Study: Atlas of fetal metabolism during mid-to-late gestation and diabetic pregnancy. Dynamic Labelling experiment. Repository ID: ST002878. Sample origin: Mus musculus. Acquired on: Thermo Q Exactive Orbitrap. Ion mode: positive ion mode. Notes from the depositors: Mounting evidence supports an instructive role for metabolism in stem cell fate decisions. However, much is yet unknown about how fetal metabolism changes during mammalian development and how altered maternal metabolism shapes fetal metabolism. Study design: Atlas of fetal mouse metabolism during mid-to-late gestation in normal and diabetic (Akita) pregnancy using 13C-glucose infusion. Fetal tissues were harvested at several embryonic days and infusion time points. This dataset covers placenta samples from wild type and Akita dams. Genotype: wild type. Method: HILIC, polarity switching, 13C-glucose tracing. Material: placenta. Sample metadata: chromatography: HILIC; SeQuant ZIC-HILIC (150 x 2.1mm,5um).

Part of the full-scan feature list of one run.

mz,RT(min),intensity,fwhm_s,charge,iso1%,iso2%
108.0810,8.80,6.8e3,29,-,-,-
204.1340,8.85,8.0e4,16,-,-,-
193.0944,8.85,5.5e4,17,-,-,-
261.1548,8.85,3.0e4,13,-,-,-
405.1983,8.85,2.3e4,23,-,-,-
144.9928,8.85,1.5e4,13,-,-,-
142.0196,8.85,1.5e4,13,-,-,-
565.0824,8.91,1.0e5,10,-,-,-
343.0114,8.91,1.0e5,16,-,-,-
232.1401,8.91,8.5e4,16,-,-,-
212.1053,8.91,8.4e4,13,-,-,-
466.0196,8.91,8.0e4,16,-,-,-
646.1938,8.91,6.8e4,20,1,23,-
295.1493,8.91,6.6e4,23,-,-,-
730.2359,8.91,4.8e4,20,1,32,-
589.0264,8.91,4.6e4,13,-,-,-
445.1637,8.91,4.2e4,13,-,-,-
520.2522,8.91,3.8e4,20,-,-,-
787.2122,8.91,2.2e4,16,-,-,-
325.0916,8.91,1.5e4,13,-,-,-
301.1692,8.91,1.0e4,13,-,-,-
271.1428,8.91,1.0e4,13,-,-,-
161.1283,8.91,6.9e3,20,-,-,-
120.0477,8.91,6.8e3,23,-,-,-
124.0757,8.91,6.6e3,20,-,-,-
139.0753,8.91,6.2e3,36,-,-,-
120.9662,8.96,1.2e5,26,-,-,-
446.0453,8.96,9.8e4,16,-,-,-
137.0457,8.96,7.9e4,16,-,-,-
144.9820,8.96,6.6e4,263,-,-,-
522.2016,8.96,6.1e4,29,-,-,-
587.0643,8.96,5.0e4,13,-,-,-
219.1336,8.96,4.8e4,13,-,-,-
325.1121,8.96,4.4e4,29,-,-,-
423.1815,8.96,4.1e4,39,-,-,-
349.0536,8.96,4.0e4,16,-,-,-
490.0723,8.96,3.6e4,13,-,-,-
130.0862,8.96,3.4e4,33,-,-,-
364.9931,8.96,3.2e4,16,-,-,-
205.0349,8.96,3.0e4,16,-,-,-
375.0952,8.96,2.9e4,20,-,-,-
488.0015,8.96,2.9e4,20,-,-,-
559.1565,8.96,2.8e4,26,-,-,-
179.9820,8.96,2.7e4,20,-,-,-
221.0765,8.96,2.7e4,20,-,-,-
468.0278,8.96,2.5e4,20,-,-,-
241.9854,8.96,2.1e4,20,-,-,-
543.1307,8.96,1.9e4,20,-,-,-
397.1470,8.96,1.9e4,13,-,-,-
161.9925,8.96,1.8e4,20,-,-,-
668.1753,8.96,1.6e4,16,-,-,-
708.2522,8.96,9.0e3,36,-,-,-
446.9845,8.96,8.6e3,13,-,-,-
117.0700,8.96,6.8e3,20,-,-,-
147.1126,9.02,1.2e5,16,1,7,-
220.0033,9.02,7.3e4,23,-,-,-
335.0728,9.02,6.9e4,16,-,-,-
327.0084,9.02,5.5e4,23,-,-,-
247.1394,9.02,4.2e4,13,-,-,-
319.1605,9.02,2.6e4,13,-,-,-
298.1364,9.02,2.4e4,10,-,-,-
217.0811,9.02,2.4e4,16,-,-,-
112.1163,9.02,2.2e4,99,-,-,-
262.1502,9.02,1.9e4,13,-,-,-
213.1230,9.02,1.6e4,52,-,-,-
201.9641,9.02,9.6e3,26,-,-,-
143.0814,9.02,6.9e3,16,-,-,-
87.0558,9.02,5.2e3,53,-,-,-
323.9763,9.02,5.1e3,16,-,-,-
185.9901,9.07,9.3e4,33,-,-,-
351.1864,9.07,6.1e4,16,-,-,-
444.9595,9.07,2.7e4,13,-,-,-
422.9772,9.07,2.2e4,13,-,-,-
304.0785,9.07,1.9e4,16,-,-,-
248.0873,9.07,1.9e4,13,-,-,-
124.9375,9.07,1.7e4,39,-,-,-
145.0493,9.07,1.5e4,39,-,-,-
157.0858,9.07,5.9e3,33,-,-,-
260.1963,9.13,4.1e4,16,-,-,-
321.9511,9.13,2.7e4,19,-,-,-
299.9695,9.13,2.3e4,16,-,-,-
423.8988,9.13,1.4e4,16,-,-,-
290.0716,9.13,1.0e4,16,-,-,-
105.0742,9.13,1.0e4,236,-,-,-
119.0855,9.13,9.4e3,88,-,-,-
182.0844,9.13,9.1e3,39,-,-,-
293.0971,9.18,7.6e4,43,1,12,-
152.0704,9.18,3.8e4,16,-,-,-
110.0601,9.18,3.5e4,16,-,-,-
401.9171,9.18,3.2e4,13,-,-,-
176.9613,9.18,2.8e4,30,-,-,-
380.8570,9.18,2.7e4,16,-,-,-
283.9666,9.18,2.1e4,19,-,-,-
402.0551,9.18,2.0e4,13,-,-,-
256.9273,9.18,2.0e4,10,-,-,-
278.9091,9.18,1.2e4,20,-,-,-
116.1071,9.18,9.0e3,23,-,-,-
254.1069,9.18,8.2e3,20,-,-,-
110.1047,9.18,6.8e3,62,-,-,-
446.0182,9.18,6.0e3,16,-,-,-
462.1452,9.18,5.8e3,20,-,-,-
88.0761,9.24,1.1e5,23,1,6,-
283.0182,9.24,8.7e4,23,1,9,-
109.0286,9.24,7.8e4,13,-,-,-
175.0823,9.24,7.5e4,13,-,-,-
104.1145,9.24,3.4e4,13,-,-,-
450.1263,9.24,3.3e4,16,-,-,-
784.1572,9.24,2.4e4,16,-,-,-
634.1604,9.24,2.3e4,13,-,-,-
148.0966,9.24,1.6e4,23,-,-,-
178.9924,9.24,1.6e4,13,-,-,-
305.0001,9.24,1.5e4,20,-,-,-
305.9484,9.24,1.4e4,20,-,-,-
207.0049,9.24,9.3e3,13,-,-,-
262.1389,9.24,8.8e3,33,-,-,-
123.9644,9.24,5.9e3,16,-,-,-
254.9377,9.24,5.1e3,16,-,-,-
447.0663,9.29,1.1e5,13,-,-,-
142.9479,9.29,8.9e4,26,-,-,-
346.0402,9.29,6.7e4,16,-,-,-
262.9064,9.29,2.3e4,20,-,-,-
300.8909,9.29,1.9e4,23,-,-,-
271.0683,9.29,1.1e4,13,-,-,-
280.9346,9.29,9.3e3,151,-,-,-
766.1438,9.29,8.6e3,23,-,-,-
198.9432,9.29,8.3e3,39,-,-,-
171.1090,9.29,7.8e3,43,-,-,-
127.0502,9.29,6.8e3,286,-,-,-
80.0500,9.29,6.4e3,43,-,-,-
112.0507,9.34,8.9e4,23,-,-,-
562.1532,9.34,5.9e4,13,-,-,-
631.1478,9.34,5.8e4,13,-,-,-
653.1298,9.34,2.3e4,13,-,-,-
354.0347,9.34,1.1e4,20,-,-,-
304.1605,9.34,1.0e4,29,-,-,-
348.1393,9.34,5.7e3,16,-,-,-
343.1909,9.40,1.0e5,13,-,-,-
313.0286,9.40,8.3e4,13,-,-,-
205.1545,9.40,7.1e4,16,-,-,-
237.0152,9.40,4.3e4,17,-,-,-
444.2689,9.40,1.9e4,20,-,-,-
122.0713,9.40,1.4e4,20,-,-,-
285.1202,9.40,1.1e4,36,-,-,-
225.0151,9.40,9.3e3,20,-,-,-
301.1688,9.40,9.1e3,13,-,-,-
689.2090,9.46,7.9e4,26,1,31,-
310.1124,9.46,6.4e4,17,-,-,-
315.1850,9.46,5.0e4,17,-,-,-
273.0362,9.46,3.6e4,20,-,-,-
520.2518,9.46,2.3e4,13,-,-,-
297.1744,9.46,2.1e4,13,-,-,-
265.1110,9.46,2.0e4,26,-,-,-
331.1464,9.46,1.8e4,13,-,-,-
273.1440,9.46,1.7e4,13,-,-,-
181.0080,9.46,1.6e4,16,-,-,-
189.1342,9.46,1.5e4,30,-,-,-
139.0388,9.46,1.2e4,13,-,-,-
189.1232,9.46,1.2e4,17,-,-,-
300.1910,9.46,9.4e3,13,-,-,-
122.0269,9.46,8.1e3,13,-,-,-
111.0443,9.46,7.7e3,20,-,-,-
329.0038,9.46,7.7e3,36,-,-,-
183.1012,9.46,5.3e3,39,-,-,-
350.2276,9.51,7.4e4,17,-,-,-
551.9657,9.51,5.0e4,20,-,-,-
191.0660,9.51,3.5e4,13,-,-,-
649.0206,9.51,3.5e4,17,-,-,-
667.2267,9.51,2.9e4,23,1,30,-
112.1087,9.51,2.0e4,111,-,-,-
589.9500,9.51,1.8e4,13,-,-,-
316.0323,9.51,1.8e4,13,-,-,-
545.9576,9.51,1.7e4,13,-,-,-
303.0468,9.51,1.3e4,17,-,-,-
638.0777,9.51,1.0e4,16,-,-,-
216.0946,9.51,8.1e3,17,-,-,-
243.0258,9.57,1.0e5,26,-,-,-
212.1053,9.57,9.1e4,30,-,-,-
684.2539,9.57,7.7e4,20,1,26,-
205.1183,9.57,4.4e4,13,-,-,-
117.1023,9.57,4.3e4,20,-,-,-
912.0029,9.57,3.7e4,10,-,-,-
212.1084,9.57,3.3e4,33,-,-,-
567.9686,9.57,3.2e4,13,-,-,-
325.1120,9.57,2.3e4,20,-,-,-
487.1646,9.57,1.4e4,20,-,-,-
649.2172,9.57,1.4e4,20,-,-,-
719.0893,9.57,1.3e4,13,-,-,-
184.0696,9.57,1.1e4,26,-,-,-
290.0717,9.57,9.7e3,36,-,-,-
342.1384,9.57,9.0e3,20,-,-,-
140.0705,9.57,8.0e3,20,-,-,-
302.0629,9.57,7.8e3,13,-,-,-
314.1789,9.57,7.5e3,85,-,-,-
195.1379,9.57,7.3e3,30,-,-,-
234.1331,9.57,5.4e3,20,-,-,-
218.1100,9.57,5.3e3,26,-,-,-
136.0617,9.62,9.7e4,81,-,-,-
798.7716,9.62,5.2e4,23,-,-,-
97.0289,9.62,4.9e4,16,-,-,-
611.0250,9.62,4.5e4,13,-,-,-
799.2273,9.62,3.3e4,23,-,-,-
567.0608,9.62,3.1e4,16,-,-,-
506.0978,9.62,2.1e4,20,-,-,-
274.9709,9.62,2.0e4,13,-,-,-
265.0075,9.62,2.0e4,13,-,-,-
878.4469,9.62,1.6e4,26,-,-,-
386.2310,9.62,1.5e4,10,-,-,-
307.0320,9.62,1.5e4,13,-,-,-
292.9816,9.62,1.5e4,13,-,-,-
799.4107,9.62,1.2e4,20,-,-,-
212.0681,9.62,8.8e3,16,-,-,-
130.1226,9.62,8.4e3,26,-,-,-
84.0813,9.62,7.5e3,80,-,-,-
242.1576,9.62,7.4e3,20,-,-,-
706.2241,9.68,8.3e4,20,-,-,-
426.9901,9.68,6.7e4,16,-,-,-
799.0443,9.68,5.9e4,23,-,-,-
366.0956,9.68,4.6e4,16,-,-,-
798.8632,9.68,4.5e4,26,-,-,-
732.4587,9.68,4.5e4,26,-,-,-
878.6497,9.68,3.1e4,23,-,-,-
732.2083,9.68,2.9e4,23,3,146,-
798.6807,9.68,2.8e4,23,-,-,-
878.7495,9.68,2.7e4,26,-,-,-
823.5935,9.68,2.7e4,20,3,108,-
732.2913,9.68,2.6e4,26,3,138,-
705.7948,9.68,2.6e4,20,1,43,-
878.8500,9.68,2.6e4,26,-,-,-
774.2311,9.68,1.8e4,13,-,-,-
676.1160,9.68,1.7e4,20,-,-,-
976.1665,9.68,1.7e4,16,-,-,-
450.1263,9.68,1.7e4,13,-,-,-
618.5729,9.68,1.5e4,20,-,-,-
892.2880,9.68,1.0e4,33,-,-,-
813.5916,9.68,8.2e3,17,-,-,-
231.0107,9.68,8.1e3,49,-,-,-
618.1974,9.73,1.1e5,20,-,-,-
617.8217,9.73,1.0e5,20,2,48,-
706.0811,9.73,9.3e4,20,-,-,-
152.0566,9.73,7.7e4,13,-,-,-
705.9380,9.73,7.1e4,20,-,-,-
706.3677,9.73,6.6e4,20,-,-,-
134.0447,9.73,6.4e4,16,-,-,-
798.9545,9.73,6.0e4,26,-,-,-
386.0462,9.73,6.0e4,17,-,-,-
617.6959,9.73,4.7e4,17,-,-,-
799.1362,9.73,3.7e4,26,-,-,-
823.4269,9.73,3.3e4,17,3,118,-
618.4484,9.73,3.0e4,17,-,-,-
221.1489,9.73,2.7e4,13,-,-,-
988.1109,9.73,2.1e4,17,-,-,-
732.7100,9.73,2.0e4,20,-,-,-
798.5893,9.73,2.0e4,23,-,-,-
975.9419,9.73,1.9e4,20,-,-,-
359.0841,9.73,1.7e4,13,-,-,-
988.5121,9.73,1.7e4,13,-,-,-
988.3123,9.73,1.4e4,20,-,-,-
976.0524,9.73,1.2e4,23,-,-,-
879.1514,9.73,1.1e4,16,-,-,-
706.5111,9.78,4.1e4,20,-,-,-
204.1228,9.78,3.2e4,34,-,-,-
743.0456,9.78,2.2e4,20,-,-,-
810.4125,9.78,2.2e4,30,-,-,-
878.9503,9.78,2.1e4,20,-,-,-
706.6534,9.78,2.0e4,20,-,-,-
878.5492,9.78,2.0e4,30,-,-,-
84.0449,9.78,1.9e4,93,-,-,-
732.7921,9.78,1.9e4,40,-,-,-
976.2769,9.78,1.5e4,26,-,-,-
810.8703,9.78,1.3e4,33,-,-,-
891.3564,9.78,1.1e4,20,-,-,-
810.9578,9.78,1.0e4,23,-,-,-
262.9064,9.78,8.8e3,40,-,-,-
681.3532,9.78,8.5e3,20,-,-,-
891.4544,9.78,8.3e3,20,-,-,-
732.3752,9.84,5.0e4,30,-,-,-
810.5960,9.84,3.7e4,27,-,-,-
449.0762,9.84,3.6e4,13,-,-,-
810.5055,9.84,3.1e4,23,-,-,-
810.6865,9.84,2.9e4,37,-,-,-
109.0287,9.84,2.5e4,17,-,-,-
891.5556,9.84,2.3e4,20,-,-,-
743.2129,9.84,2.2e4,27,-,-,-
810.7780,9.84,2.0e4,16,-,-,-
799.3187,9.84,1.9e4,26,-,-,-
743.1301,9.84,1.5e4,23,-,-,-
891.6564,9.84,1.4e4,16,-,-,-
484.2751,9.84,1.3e4,13,-,-,-
596.0599,9.84,1.3e4,27,-,-,-
891.7550,9.84,1.2e4,30,-,-,-
681.2098,9.84,1.2e4,13,-,-,-
133.0596,9.84,9.9e3,27,-,-,-
219.1338,9.84,9.8e3,16,-,-,-
240.1702,9.84,7.2e3,23,-,-,-
116.1071,9.84,6.2e3,17,-,-,-
138.0661,9.84,5.9e3,31,-,-,-
127.0390,9.89,1.2e5,17,-,-,-
248.0760,9.89,9.2e4,13,-,-,-
225.0154,9.89,8.7e4,17,-,-,-
98.9845,9.89,8.4e4,17,-,-,-
290.1452,9.89,6.7e4,17,-,-,-
243.0736,9.89,6.2e4,27,-,-,-
305.0001,9.89,6.0e4,17,-,-,-
262.1389,9.89,5.0e4,13,-,-,-
207.0051,9.89,4.7e4,17,-,-,-
375.1137,9.89,4.2e4,13,-,-,-
360.9954,9.89,2.5e4,20,-,-,-
742.9632,9.89,2.1e4,27,-,-,-
145.0970,9.89,1.8e4,34,-,-,-
680.9237,9.89,1.5e4,17,-,-,-
334.1235,9.89,1.2e4,13,-,-,-
140.0106,9.89,1.1e4,13,-,-,-
810.3218,9.89,1.0e4,20,-,-,-
157.0800,9.89,7.4e3,40,-,-,-
304.1608,9.95,1.1e5,14,-,-,-
664.7836,9.95,5.8e4,24,2,74,-
206.1517,9.95,5.4e4,20,2,25,-
265.0555,9.95,2.7e4,27,-,-,-
204.1472,9.95,1.6e4,17,-,-,-
113.9638,9.95,8.5e3,30,-,-,-
158.1286,9.95,7.4e3,14,-,-,-
101.0712,9.95,7.3e3,64,-,-,-
744.0808,10.01,8.9e4,14,-,-,-
86.0605,10.01,5.6e4,24,-,-,-
851.2617,10.01,4.0e4,20,1,26,-
220.9248,10.01,3.1e4,48,-,-,-
299.0843,10.01,3.0e4,14,-,-,-
846.3064,10.01,2.9e4,17,1,28,-
829.2805,10.01,1.8e4,20,-,-,-
144.9273,10.01,1.6e4,41,-,-,-
103.0869,10.01,1.5e4,17,-,-,-
186.9118,10.01,1.1e4,37,-,-,-
743.2953,10.01,1.1e4,14,-,-,-
242.9068,10.01,9.7e3,37,-,-,-
354.0351,10.01,9.3e3,37,-,-,-
246.9213,10.01,9.3e3,37,-,-,-
180.9038,10.01,8.4e3,31,-,-,-
207.9720,10.01,5.9e3,31,-,-,-
122.0601,10.01,5.7e3,37,-,-,-
258.1096,10.06,1.0e5,14,-,-,-
119.0897,10.06,8.0e4,50,-,-,-
208.9820,10.06,7.3e4,17,-,-,-
187.0000,10.06,7.2e4,17,-,-,-
327.0790,10.06,6.6e4,14,-,-,-
301.1516,10.06,5.1e4,17,-,-,-
140.9945,10.06,4.5e4,17,-,-,-
126.0219,10.06,4.2e4,14,-,-,-
230.9637,10.06,3.8e4,17,-,-,-
404.0245,10.06,2.9e4,10,-,-,-
733.3698,10.06,2.0e4,14,-,-,-
732.9400,10.06,1.8e4,14,-,-,-
733.0828,10.06,1.7e4,17,-,-,-
146.1174,10.06,1.3e4,57,-,-,-
733.5114,10.06,1.1e4,17,-,-,-
115.9642,10.06,8.3e3,34,-,-,-
124.0586,10.06,7.5e3,34,-,-,-
304.8989,10.06,7.4e3,21,-,-,-
238.1795,10.06,4.3e3,17,-,-,-
309.1648,10.12,1.1e5,27,1,14,-
192.0500,10.12,1.1e5,14,-,-,-
128.9535,10.12,6.9e4,41,-,-,-
263.0870,10.12,5.0e4,14,-,-,-
164.9299,10.12,4.3e4,48,-,-,-
733.2272,10.12,2.5e4,21,-,-,-
290.0976,10.12,2.2e4,17,-,-,-
855.2612,10.12,1.8e4,10,-,-,-
641.6993,10.12,1.4e4,28,-,-,-
855.0966,10.12,1.3e4,21,-,-,-
121.9662,10.12,1.2e4,236,-,-,-
209.0686,10.12,9.0e3,27,-,-,-
244.9322,10.12,7.2e3,24,-,-,-
316.1878,10.12,5.9e3,21,-,-,-
291.1546,10.12,5.5e3,17,-,-,-
421.1724,10.12,5.3e3,21,-,-,-
116.0344,10.18,3.1e4,14,-,-,-
160.0967,10.18,1.4e4,295,-,-,-
212.0331,10.18,1.1e4,40,-,-,-
302.9165,10.18,8.7e3,41,-,-,-
144.9928,10.18,8.2e3,38,-,-,-
166.9747,10.18,7.8e3,31,-,-,-
233.9673,10.18,5.8e3,24,-,-,-
156.9905,10.18,5.2e3,37,-,-,-
324.8985,10.18,3.9e3,21,-,-,-
993.5045,10.24,1.1e5,17,1,10,-
709.6464,10.24,9.7e4,24,1,52,-
710.5056,10.24,9.5e4,20,-,-,-
993.7050,10.24,8.4e4,17,-,-,-
993.3043,10.24,6.5e4,17,1,30,-
827.7526,10.24,5.7e4,21,-,-,-
313.0634,10.24,5.3e4,13,-,-,-
993.9053,10.24,5.2e4,17,-,-,-
621.0668,10.24,5.1e4,21,1,23,-
621.8187,10.24,4.4e4,21,-,-,-
994.1065,10.24,3.8e4,13,-,-,-
193.0944,10.24,3.3e4,34,-,-,-
134.0447,10.24,2.8e4,17,-,-,-
621.9434,10.24,2.5e4,17,-,-,-
993.1041,10.24,1.8e4,27,-,-,-
78.8807,10.24,1.7e4,17,-,-,-
235.1645,10.24,1.5e4,20,-,-,-
